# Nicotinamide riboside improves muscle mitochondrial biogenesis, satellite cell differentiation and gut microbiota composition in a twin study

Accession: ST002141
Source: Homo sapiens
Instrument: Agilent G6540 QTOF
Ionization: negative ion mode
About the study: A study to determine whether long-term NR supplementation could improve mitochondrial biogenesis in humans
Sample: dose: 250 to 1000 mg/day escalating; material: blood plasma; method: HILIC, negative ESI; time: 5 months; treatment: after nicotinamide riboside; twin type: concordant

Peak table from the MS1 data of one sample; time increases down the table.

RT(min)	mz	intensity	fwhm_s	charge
9.07	490.994	9.1e2	9	-
9.07	584.998	8.9e2	42	-
9.08	344.994	1.0e3	13	-
9.09	318.985	1.2e3	4	-
9.09	400.995	1.0e3	45	-
9.09	450.994	9.1e2	33	-
9.10	470.993	1.0e3	5	-
9.10	587.003	9.4e2	34	-
9.10	504.998	8.8e2	15	-
9.11	390.995	9.6e2	18	-
9.14	300.992	1.0e3	14	-
9.14	474.996	8.7e2	23	-
9.15	326.991	1.3e3	58	-
9.15	244.987	1.1e3	36	-
9.15	530.999	9.8e2	20	-
9.15	392.989	9.3e2	4	-
9.16	484.995	9.3e2	39	-
9.17	296.996	9.1e2	9	-
9.17	490.996	8.6e2	7	-
9.18	487.000	8.8e2	8	-
9.20	571.004	1.0e3	9	-
9.21	550.997	9.3e2	13	-
9.21	544.992	8.5e2	7	-
9.22	420.994	9.2e2	11	-
9.23	454.996	9.2e2	10	-
9.23	398.994	8.7e2	7	-
9.23	549.001	8.4e2	29	-
9.24	244.989	1.0e3	6	-
9.24	500.999	1.0e3	18	-
9.24	468.994	9.5e2	11	-
9.24	350.989	8.6e2	10	-
9.25	422.996	8.8e2	11	-
9.26	386.991	9.5e2	21	-
9.26	338.998	9.1e2	5	-
9.27	656.999	8.8e2	7	-
9.27	446.996	8.4e2	20	-
9.28	496.993	9.2e2	46	-
9.29	562.999	8.7e2	8	-
9.29	426.988	8.4e2	12	-
9.29	434.995	8.3e2	50	-
9.30	308.998	1.3e3	27	-
9.30	748.998	8.3e2	8	-
9.32	368.991	8.3e2	7	-
9.33	290.986	8.9e2	4	-
9.33	424.996	8.7e2	6	-
9.33	520.995	8.4e2	56	-
9.33	436.998	8.4e2	16	-
9.34	458.995	1.0e3	9	-
9.34	408.992	1.0e3	31	-
9.34	432.996	1.0e3	40	-
9.34	356.990	9.0e2	9	-
9.34	534.997	8.6e2	39	-
9.35	390.999	8.8e2	13	-
9.36	595.000	8.4e2	15	-
9.36	687.004	8.3e2	7	-
9.37	374.991	1.2e3	51	-
9.37	294.983	9.4e2	10	-
9.37	376.989	9.2e2	24	-
9.38	537.001	9.0e2	9	-
9.39	259.001	8.4e2	22	-
9.40	455.002	9.8e2	10	-
9.40	524.993	8.5e2	12	-
9.41	226.995	1.1e3	15	-
9.41	422.998	8.6e2	15	-
9.42	532.996	9.2e2	4	-
9.42	583.002	9.0e2	8	-
9.43	274.993	9.3e2	3	-
9.44	350.991	8.9e2	6	-
9.46	651.004	8.8e2	45	-
9.48	418.994	8.9e2	40	-
9.49	440.996	9.8e2	44	-
9.49	450.994	9.3e2	20	-
9.50	538.994	8.7e2	13	-
9.52	300.993	1.1e3	21	-
9.52	390.999	1.0e3	5	-
9.52	504.998	9.2e2	18	-
9.52	368.990	8.6e2	21	-
9.52	572.996	8.6e2	37	-
9.53	350.992	1.0e3	32	-
9.53	338.995	8.7e2	4	-
9.53	482.997	8.5e2	46	-
9.53	486.993	8.5e2	17	-
9.55	376.987	8.7e2	12	-
9.55	540.997	8.4e2	17	-
9.55	259.001	8.3e2	18	-
9.55	424.997	8.3e2	9	-
9.56	322.995	8.4e2	20	-
9.56	454.996	8.3e2	10	-
9.57	685.005	8.4e2	7	-
9.58	296.997	8.7e2	22	-
9.58	488.995	8.5e2	17	-
9.61	344.983	9.6e2	4	-
9.62	666.998	8.5e2	21	-
9.63	394.989	8.7e2	6	-
9.65	316.988	8.5e2	8	-
9.66	226.996	8.9e2	6	-
9.66	739.004	8.4e2	16	-
9.67	470.998	9.7e2	13	-
9.67	452.996	9.6e2	33	-
9.67	390.996	8.3e2	10	-
9.67	474.997	8.3e2	12	-
9.69	406.995	9.0e2	30	-
9.70	307.001	9.7e2	7	-
9.70	394.993	8.9e2	13	-
9.70	535.001	8.4e2	14	-
9.71	548.995	9.8e2	6	-
9.71	472.999	9.2e2	30	-
9.71	566.993	8.7e2	3	-
9.71	502.999	8.4e2	7	-
9.71	438.997	8.3e2	33	-
9.73	283.001	8.7e2	7	-
9.74	376.992	1.2e3	6	-
9.74	412.991	8.5e2	10	-
9.76	547.005	9.6e2	15	-
9.76	457.001	8.7e2	4	-
9.78	358.996	1.2e3	33	-
9.79	379.002	1.0e3	8	-
9.80	226.993	9.6e2	21	-
9.82	318.990	9.2e2	18	-
9.83	296.996	1.1e3	10	-
9.83	532.997	9.1e2	15	-
9.83	490.992	8.6e2	6	-
9.85	549.000	1.0e3	14	-
9.85	521.002	8.4e2	8	-
9.86	356.996	9.8e2	18	-
9.86	512.998	9.5e2	29	-
9.86	686.996	8.4e2	5	-
9.88	300.993	1.0e3	10	-
9.88	470.992	8.4e2	13	-
9.89	370.997	8.9e2	8	-
9.90	346.997	8.3e2	4	-
9.93	384.997	8.4e2	12	-
9.94	350.989	9.4e2	5	-
9.96	408.995	9.6e2	34	-
9.96	712.996	8.9e2	5	-
9.96	497.004	8.6e2	7	-
9.98	358.994	9.3e2	14	-
9.99	598.997	8.4e2	13	-
10.00	663.001	9.4e2	31	-
10.01	356.996	8.8e2	3	-
10.02	324.992	1.1e3	23	-
10.02	344.989	9.1e2	6	-
10.02	284.999	8.6e2	6	-
10.03	230.989	9.7e2	4	-
10.03	453.000	8.5e2	9	-
10.04	318.988	9.4e2	6	-
10.05	338.995	8.8e2	9	-
10.05	180.989	8.6e2	26	-
10.06	416.998	9.5e2	35	-
10.07	340.997	9.1e2	18	-
10.07	468.991	8.4e2	7	-
10.11	336.990	8.8e2	18	-
10.12	372.992	1.2e3	3	-
10.13	555.001	8.8e2	32	-
10.14	392.994	9.3e2	20	-
10.14	418.995	8.5e2	28	-
10.14	385.000	8.3e2	5	-
10.16	550.997	9.9e2	9	-
10.16	602.995	8.6e2	3	-
10.17	306.997	8.3e2	18	-
10.20	376.989	1.0e3	21	-
10.24	358.998	9.2e2	6	-
10.25	368.985	9.7e2	31	-
10.25	344.988	8.7e2	13	-
10.25	450.995	8.5e2	15	-
10.25	484.995	8.4e2	18	-
10.25	600.993	8.3e2	7	-
10.26	318.989	9.5e2	13	-
10.26	322.992	9.4e2	16	-
10.26	628.997	9.1e2	15	-
10.27	482.995	1.1e3	28	-
10.27	544.998	9.8e2	17	-
10.28	522.998	1.0e3	6	-
10.28	470.992	9.7e2	45	-
10.28	230.989	9.7e2	3	-
10.30	300.993	9.1e2	22	-
10.30	676.997	9.1e2	2	-
10.30	384.995	9.0e2	32	-
10.30	423.000	8.9e2	21	-
10.31	715.000	9.5e2	15	-
10.32	102.976	1.3e3	34	-
10.33	486.993	8.6e2	8	-
10.33	436.996	8.3e2	13	-
10.34	568.998	8.7e2	28	-
10.34	280.985	8.5e2	17	-
10.34	614.995	8.3e2	7	-
10.35	564.994	8.3e2	4	-
10.36	356.992	9.6e2	25	-
10.38	456.993	9.8e2	14	-
10.38	350.990	9.6e2	8	-
10.39	259.000	1.2e3	7	-
10.39	406.997	9.1e2	31	-
10.40	314.992	1.1e3	22	-
10.41	230.990	1.1e3	7	-
10.41	450.994	9.7e2	15	-
10.41	298.994	9.2e2	3	-
10.42	448.995	9.4e2	9	-
10.43	338.993	9.0e2	10	-
10.45	226.996	1.1e3	3	-
10.46	432.998	1.1e3	18	-
10.46	180.974	1.1e3	28	-
10.46	318.986	8.8e2	4	-
10.47	372.997	8.6e2	28	-
10.47	520.992	8.5e2	4	-
10.47	396.994	8.5e2	6	-
10.48	488.996	9.1e2	43	-
10.50	471.000	8.4e2	6	-
10.50	604.998	8.3e2	54	-
10.51	484.994	9.5e2	6	-
10.52	500.997	8.9e2	56	-
10.52	524.995	8.7e2	26	-
10.53	350.993	1.1e3	12	-
10.53	119.036	9.3e2	6	-
10.53	584.997	8.5e2	23	-
10.53	534.998	8.5e2	16	-
10.55	544.992	9.4e2	12	-
10.56	368.989	9.2e2	20	-
10.57	297.000	1.0e3	4	-
10.57	502.999	1.0e3	10	-
10.57	454.999	9.6e2	30	-
10.58	154.975	9.9e2	13	-
10.58	259.001	8.5e2	6	-
10.59	1033.990	1.0e3	67	1
10.59	436.998	9.4e2	7	-
10.59	324.990	8.8e2	4	-
10.60	292.986	8.8e2	7	-
10.61	516.994	9.6e2	12	-
10.61	458.992	9.2e2	20	-
10.62	440.997	1.3e3	13	-
10.62	546.999	9.2e2	15	-
10.62	344.989	9.0e2	4	-
10.63	262.993	1.2e3	3	-
10.63	628.997	9.3e2	4	-
10.64	699.002	9.0e2	4	-
10.64	400.994	8.9e2	4	-
10.66	256.987	9.7e2	29	-
10.70	426.999	8.6e2	2	-
10.72	334.995	9.5e2	10	-
10.73	539.000	8.9e2	6	-
10.75	342.984	9.2e2	5	-
10.79	374.988	1.2e3	10	-
10.79	428.993	8.4e2	7	-
10.80	464.998	1.0e3	12	-
10.80	390.990	8.4e2	7	-
10.81	314.988	9.8e2	5	-
10.81	218.987	9.5e2	9	-
10.81	557.005	9.2e2	6	-
10.81	730.995	9.0e2	10	-
10.81	499.001	8.9e2	6	-
10.82	484.991	9.3e2	4	-
10.82	578.995	8.6e2	10	-
10.83	514.998	9.1e2	6	-
10.84	590.991	9.7e2	4	-
10.84	604.998	8.4e2	4	-
10.85	583.001	9.7e2	9	-
10.85	386.991	9.2e2	8	-
10.85	298.996	9.2e2	2	-
10.86	669.004	1.0e3	16	-
10.86	649.006	8.7e2	7	-
10.87	496.996	1.1e3	10	-
10.87	711.004	1.0e3	9	-
10.87	452.998	9.9e2	12	-
10.87	394.990	9.8e2	17	-
10.87	765.000	9.5e2	16	-
10.87	751.000	8.6e2	7	-
10.88	490.993	1.1e3	23	-
10.88	508.997	9.1e2	13	-
10.88	651.001	8.4e2	15	-
10.88	609.001	8.3e2	10	-
10.89	341.000	1.2e3	13	-
10.89	418.992	1.1e3	18	-
10.89	468.995	1.0e3	6	-
10.89	520.999	9.4e2	4	-
10.90	394.983	1.1e3	4	-
10.90	291.008	1.0e3	10	-
10.90	534.998	1.0e3	17	-
10.90	470.998	8.9e2	7	-
10.91	546.997	9.8e2	17	-
10.91	530.999	9.7e2	27	-
10.91	575.001	9.7e2	12	-
10.91	538.998	9.1e2	9	-
10.91	710.996	9.1e2	12	-
10.91	925.000	8.8e2	7	-
10.92	262.994	1.3e3	6	-
10.92	396.996	1.3e3	6	-
10.92	484.996	1.1e3	13	-
10.92	629.006	1.1e3	11	-
10.92	552.997	9.6e2	10	-
10.93	600.996	1.1e3	10	-
10.93	692.994	9.3e2	4	-
10.93	719.008	9.0e2	5	-
10.93	412.993	8.6e2	19	-
10.93	540.988	8.4e2	6	-
10.94	292.988	1.0e3	8	-
10.94	461.000	1.0e3	14	-
10.94	642.995	9.9e2	4	-
10.94	404.993	9.4e2	5	-
10.94	362.990	9.3e2	19	-
10.94	935.006	9.0e2	17	-
10.94	763.006	8.7e2	9	-
10.94	645.003	8.6e2	7	-
10.95	426.990	1.2e3	12	-
10.95	594.996	1.1e3	4	-
10.95	838.996	8.9e2	12	-
10.95	620.996	8.6e2	4	-
10.96	608.993	1.0e3	7	-
10.96	827.011	1.0e3	11	-
10.96	605.005	9.9e2	17	-
10.96	380.999	9.7e2	4	-
10.96	598.997	9.0e2	18	-
10.96	949.009	8.7e2	26	-
10.97	274.992	1.1e3	10	-
10.97	693.005	1.1e3	8	-
10.97	687.007	9.4e2	10	-
10.97	782.992	8.4e2	12	-
10.98	406.995	1.2e3	11	-
10.98	259.000	1.2e3	7	-
10.98	547.004	1.1e3	5	-
10.98	304.994	8.7e2	5	-
10.99	566.998	1.3e3	50	-
10.99	552.999	1.3e3	11	-
10.99	492.998	1.2e3	28	-
10.99	702.998	1.1e3	11	-
10.99	236.980	9.7e2	19	-
10.99	761.002	8.7e2	11	-
11.00	448.993	1.3e3	14	-
11.00	465.000	1.2e3	15	-
11.00	616.996	1.1e3	10	-
11.00	603.000	1.1e3	22	-
11.00	370.997	1.1e3	14	-
11.00	496.991	1.0e3	6	-
11.00	554.997	1.0e3	40	-
11.00	815.004	9.9e2	19	-
11.00	673.001	9.3e2	19	-
11.00	817.003	9.0e2	15	-
11.01	360.995	1.3e3	14	-
11.01	482.997	1.2e3	12	-
11.01	480.997	1.2e3	7	-
11.01	560.998	1.2e3	24	-
11.01	328.990	1.1e3	8	-
11.01	652.996	1.0e3	7	-
11.01	725.002	1.0e3	22	-
11.01	883.008	9.5e2	16	-
11.01	834.997	9.0e2	5	-
11.02	492.993	1.2e3	8	-
11.02	334.990	1.2e3	18	-
11.02	787.005	1.2e3	20	-
11.02	418.996	1.1e3	10	-
11.02	825.005	1.0e3	13	-
11.02	256.988	1.0e3	15	-
11.02	388.997	1.0e3	21	-
11.02	288.995	9.7e2	9	-
11.02	741.001	8.8e2	17	-
11.03	332.999	1.3e3	16	-
11.03	282.998	9.4e2	12	-
11.03	797.009	8.3e2	10	-
11.04	336.991	1.3e3	22	-
11.04	498.998	1.2e3	19	-
11.04	260.998	9.7e2	14	-
11.04	797.000	9.3e2	15	-
11.05	340.994	1.2e3	8	-
11.05	572.996	1.2e3	24	-
11.05	734.998	1.1e3	23	-
11.05	666.998	1.1e3	28	-
11.05	729.009	1.1e3	11	-
11.05	292.987	1.1e3	4	-
11.05	646.998	1.0e3	15	-
11.05	246.982	1.0e3	12	-
11.05	723.009	8.9e2	6	-
11.06	488.995	1.2e3	13	-
11.06	524.997	1.2e3	20	-
11.06	420.996	1.2e3	7	-
11.06	843.002	1.0e3	10	-
11.06	751.006	9.7e2	14	-
11.06	1017.010	8.4e2	6	-
11.07	230.988	1.3e3	15	-
11.07	382.997	1.3e3	19	-
11.07	472.994	1.2e3	6	-
11.07	597.000	1.2e3	21	-
11.07	907.007	1.1e3	13	-
11.07	809.008	1.1e3	19	-
11.07	694.999	1.1e3	17	-
11.07	729.000	1.1e3	33	-
11.07	584.997	1.0e3	9	-
11.07	899.005	9.1e2	14	-
11.07	865.005	8.6e2	13	-
11.08	505.000	1.3e3	34	-
11.08	576.998	1.2e3	10	-
11.08	715.001	1.2e3	19	-
11.08	627.000	1.2e3	45	-
11.08	414.997	1.1e3	32	-
11.08	617.004	1.1e3	2	-
11.08	600.992	1.1e3	8	-
11.08	793.003	1.1e3	45	-
11.08	875.007	1.0e3	20	-
11.08	462.994	9.8e2	14	-
11.08	113.989	9.4e2	9	-
11.08	705.006	8.9e2	6	-
11.08	887.008	8.6e2	21	-
11.08	726.997	8.5e2	7	-
